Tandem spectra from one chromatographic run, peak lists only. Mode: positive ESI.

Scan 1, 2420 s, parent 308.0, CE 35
(145.9;1393)
(266.8;2505)
(272.0;2805)
(280.8;2088)
(290.8;10000)

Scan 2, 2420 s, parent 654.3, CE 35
(246.7;10000)
(407.7;709)

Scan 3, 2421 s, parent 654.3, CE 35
(246.6;10000)
(247.7;5425)
(373.6;208)
(407.6;363)
(408.6;510)
(619.3;311)
(636.9;238)

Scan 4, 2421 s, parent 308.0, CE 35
(178.9;2198)
(213.8;2944)
(233.8;3857)
(248.8;5837)
(263.2;7006)
(263.8;5160)
(265.2;837)
(265.8;7002)
(272.1;10000)
(273.0;2090)

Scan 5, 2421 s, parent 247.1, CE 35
(180.9;519)
(228.6;10000)

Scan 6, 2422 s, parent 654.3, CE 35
(246.6;10000)
(372.5;214)
(407.6;527)
(618.4;286)

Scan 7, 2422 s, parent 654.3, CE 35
(246.6;10000)
(247.6;5908)
(407.6;464)
(408.6;576)
(619.4;343)
(635.8;210)
(636.8;357)

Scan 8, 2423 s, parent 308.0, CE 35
(262.1;2857)
(272.2;1426)
(273.0;554)
(279.7;878)
(281.9;302)
(286.9;1628)
(288.7;1394)
(289.9;10000)
(290.7;5410)

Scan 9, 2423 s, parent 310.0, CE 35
(263.8;792)
(268.8;654)
(274.7;1120)
(281.8;1668)
(291.9;10000)

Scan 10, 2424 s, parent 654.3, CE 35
(246.6;10000)
(407.6;586)
(618.6;266)

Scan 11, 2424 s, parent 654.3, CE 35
(246.6;10000)
(247.6;5039)
(263.5;264)
(373.5;239)
(407.7;292)
(408.7;438)
(619.5;469)
(636.7;267)

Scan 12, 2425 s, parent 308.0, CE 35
(233.8;3415)
(254.9;2800)
(266.2;10000)
(266.8;2778)
(271.8;1561)
(272.8;4841)
(290.8;2741)
(305.9;1072)

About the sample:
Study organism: Solanum lycopersicum
Mass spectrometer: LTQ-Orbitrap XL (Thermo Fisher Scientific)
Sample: cultivar: Micro-Tom; ecotype: Micro-Tom; organism: Solanum lycopersicum; dev stage: stage 3 fruit; tissue: fruit
Title: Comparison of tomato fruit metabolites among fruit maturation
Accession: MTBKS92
